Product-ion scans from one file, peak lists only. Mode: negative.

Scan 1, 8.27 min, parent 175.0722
168.078 999
151.051 383
168.028 104
100.040 32
150.067 22
169.081 22
93.046 20
107.061 15

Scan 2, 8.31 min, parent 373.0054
330.034 999
312.023 966
302.039 788
284.028 234
301.035 107
215.007 99
214.003 82
286.044 78
329.031 78
268.034 76
311.020 45
283.025 37
258.049 26
331.036 25
256.034 25
260.064 22
185.972 21
187.987 16

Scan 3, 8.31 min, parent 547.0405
255.233 999
196.038 91
78.959 33
140.012 29
214.049 17
276.160 12

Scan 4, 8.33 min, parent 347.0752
311.168 999
311.223 960
292.891 598
274.880 498
311.141 237
293.212 183
249.222 115
175.087 96
293.891 60
311.294 46
163.088 40
164.072 38
147.045 35
275.880 32
91.055 20
250.931 18

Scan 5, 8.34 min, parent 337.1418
141.017 999
143.021 845
142.020 204
225.050 23
307.036 11

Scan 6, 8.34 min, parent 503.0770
407.353 999
425.364 783
363.363 636
425.201 40
381.374 27
96.960 26
349.110 12

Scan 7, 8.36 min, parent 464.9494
385.169 999
96.960 473

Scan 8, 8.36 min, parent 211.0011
197.068 999
115.040 35
169.073 33
154.050 29
140.047 25
97.041 19
198.072 13
96.960 10

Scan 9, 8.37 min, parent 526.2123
116.972 999
141.017 135
198.975 68
280.978 28

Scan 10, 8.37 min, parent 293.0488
104.035 999
186.038 382
141.017 15

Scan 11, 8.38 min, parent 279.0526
157.994 999
159.992 791
156.991 290
122.996 206
133.120 205
97.903 200

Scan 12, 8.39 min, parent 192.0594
184.098 999
97.004 243
97.988 186
140.994 165
140.010 150
112.999 65
140.083 61
140.108 51
84.045 49
166.087 27
184.000 14
185.013 12

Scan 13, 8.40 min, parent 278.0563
117.056 999
257.176 540
257.101 160
239.165 129
195.175 51
257.239 22

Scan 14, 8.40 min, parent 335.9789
141.017 999

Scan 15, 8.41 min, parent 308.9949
208.958 999
280.979 376
298.990 215
111.035 129
281.249 102
245.069 81
226.969 68
154.947 18
293.273 14
129.109 14

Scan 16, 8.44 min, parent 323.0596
274.881 999
232.925 74
292.891 56
135.030 18
79.957 17
221.155 16
214.914 14
165.074 14
205.052 14
135.045 13
236.105 10

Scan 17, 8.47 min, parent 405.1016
215.067 999
115.004 429
233.078 235
349.089 233
189.088 45
294.879 42
174.947 32
171.077 31
197.057 22
96.969 20
330.987 20
145.098 19
292.891 18
348.998 14
331.079 13
128.072 13
287.089 13
100.040 12

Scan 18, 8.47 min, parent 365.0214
325.184 999
172.958 46
154.947 19
129.056 12

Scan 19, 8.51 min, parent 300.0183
216.113 999
274.072 254
238.095 87
171.120 16

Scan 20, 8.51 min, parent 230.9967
215.010 999
214.914 30

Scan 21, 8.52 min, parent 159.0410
154.947 999
155.947 37
123.045 14

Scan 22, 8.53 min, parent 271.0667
218.103 999
210.114 330
88.040 230
217.850 173
254.103 163
254.138 150
199.954 105
192.103 90
146.082 41
197.958 35
254.124 34
194.082 24
149.122 20
174.918 20

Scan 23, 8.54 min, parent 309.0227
281.249 999
129.056 562
169.048 69
281.089 34
281.101 28
213.038 13
128.010 13

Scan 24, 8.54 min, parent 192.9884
96.969 999
78.959 622
184.986 315
185.093 46
166.975 38
185.155 28
141.067 14
87.009 12
185.036 10

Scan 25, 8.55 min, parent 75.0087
75.009 999

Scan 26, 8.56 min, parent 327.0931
131.046 999
213.049 195
113.036 43

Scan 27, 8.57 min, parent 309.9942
282.252 999
299.992 161
155.087 126
109.868 121
282.127 120
116.003 120
106.933 111
294.826 110

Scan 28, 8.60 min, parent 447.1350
330.989 999
374.979 524
375.018 251
168.028 201
392.851 155
314.873 135
292.892 105
274.881 62
286.999 62
374.864 53
248.986 46
332.884 46
328.974 20
349.000 20
184.002 19
302.957 19
223.070 18
294.899 17

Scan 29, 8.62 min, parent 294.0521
270.064 999
138.022 622
166.054 62

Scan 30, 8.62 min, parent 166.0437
160.842 999
159.845 126
116.035 48
98.025 29
160.062 18

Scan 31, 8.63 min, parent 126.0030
119.025 999
119.033 336
118.927 184
119.050 178
96.909 87
112.121 84
101.019 83

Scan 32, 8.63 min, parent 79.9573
78.959 999
78.919 79

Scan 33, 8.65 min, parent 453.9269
260.092 999
380.198 39
246.075 30
215.086 25
380.136 25
189.984 21
216.089 12

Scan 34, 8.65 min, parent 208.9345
195.051 999
194.906 369
75.009 173
177.040 113
129.019 108
176.895 64
99.009 42
195.906 29
87.009 27
196.054 27
89.024 17
159.030 13
181.001 11
196.025 11

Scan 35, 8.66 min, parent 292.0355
223.134 999
267.124 202
179.144 189
249.113 12
224.936 11

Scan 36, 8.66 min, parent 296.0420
140.054 999
172.958 645
271.075 409
270.880 338
154.947 326
167.058 256
189.003 144
135.030 119
184.044 110
165.092 79
166.054 79
289.801 77
91.106 76
94.061 73
181.163 72
217.199 71
169.921 68
154.071 67

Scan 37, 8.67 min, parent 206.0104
193.087 999
175.076 406
149.097 145
194.090 44
149.061 32
149.116 24
121.029 19
194.082 16
193.051 15
176.080 14

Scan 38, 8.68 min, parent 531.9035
273.073 999
291.083 662
333.040 175
353.012 169
201.088 168
251.964 148
173.986 107
411.017 106
275.034 95
157.098 86
172.958 81
167.083 78
211.072 49
159.114 45
185.093 44
367.027 44
255.062 41
289.049 39

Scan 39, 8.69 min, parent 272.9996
211.098 999
255.087 253
167.108 144
255.233 115
172.958 75
254.906 62
75.009 48
153.056 31
149.097 30
154.947 30
86.037 20
109.066 18
193.087 16
194.940 14
85.029 13
237.077 12

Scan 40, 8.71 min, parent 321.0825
292.087 999
274.076 535
160.117 366
159.114 165
202.092 155
248.097 136
158.101 112
88.040 107
204.107 85
186.097 53
216.071 53
201.088 50
188.076 50
157.098 45
89.044 39
230.086 37
203.104 28
75.009 26

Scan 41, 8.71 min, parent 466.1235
141.017 999
223.020 43

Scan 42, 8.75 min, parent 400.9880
366.986 999
329.030 747
348.004 215
311.020 213
301.035 107
367.990 71
330.034 52
283.024 26
243.030 19
285.965 19
214.003 16
341.007 14
285.041 14

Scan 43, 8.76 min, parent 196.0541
187.134 999
187.007 884
141.128 310
107.050 293
79.957 112
187.040 93
80.965 36
188.137 31
188.010 27
129.056 25
187.097 13

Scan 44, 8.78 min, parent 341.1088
135.030 999
75.009 35

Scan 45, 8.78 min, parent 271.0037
255.114 999
255.233 683
212.108 129
240.090 127
254.906 64
172.958 57
226.075 46
159.056 26
154.947 23
254.995 15
134.061 13

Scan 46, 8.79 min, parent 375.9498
167.044 999
249.047 837
232.020 15
141.017 12

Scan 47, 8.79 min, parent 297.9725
108.042 999
190.045 388
145.062 76
104.035 33
190.015 18
141.017 16
272.086 11

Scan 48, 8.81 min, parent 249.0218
103.040 999
229.025 716
229.144 308
229.036 234
189.057 170
229.069 113
79.957 107
211.134 71
167.144 25
199.007 14

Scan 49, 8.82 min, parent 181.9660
173.987 999
94.030 846
155.947 16

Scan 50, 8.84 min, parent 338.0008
307.036 999
271.061 13

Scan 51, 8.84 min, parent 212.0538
89.024 999
201.038 77

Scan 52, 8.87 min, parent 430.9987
156.991 999
157.994 859
158.989 498
159.992 425
110.044 22
355.785 19
336.362 19
312.067 18
336.384 18

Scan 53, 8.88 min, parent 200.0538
189.124 999
120.045 225
189.030 207
164.035 120
190.014 92
146.025 79
190.128 22
171.077 15
145.098 13

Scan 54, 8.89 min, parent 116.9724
113.055 999
113.049 243
114.056 17
113.024 15

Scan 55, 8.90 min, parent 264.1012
248.973 999
118.030 768
160.040 347
249.096 230
185.999 220
187.051 159
134.025 152
90.035 121
249.085 94
79.957 91
249.052 76
117.046 46
82.030 34
126.020 33
116.050 33
159.056 29
132.045 28
217.989 27

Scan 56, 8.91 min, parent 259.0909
242.080 999
168.043 379
152.996 126
78.959 89
171.006 39

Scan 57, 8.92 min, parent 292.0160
248.935 999
165.005 763
266.946 91
87.009 51
121.999 49
249.024 46
125.929 37
222.956 33
204.946 15
166.013 15
127.021 14
205.930 13
206.977 12
267.232 12
89.024 10

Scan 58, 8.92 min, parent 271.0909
255.160 999
255.233 991
255.124 399
96.960 179
237.149 175
193.159 48
80.917 23
211.170 21
254.221 12
145.062 12

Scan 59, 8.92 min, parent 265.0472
250.002 999
206.013 429
164.002 225
191.997 224
188.002 110
190.989 54
205.976 42
94.980 41
231.992 41
250.144 13
145.991 12
182.013 12
112.004 11

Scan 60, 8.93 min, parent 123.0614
117.929 999
118.918 250
118.927 162
100.926 151
118.933 44
119.050 23
118.030 22
101.924 21
118.059 14
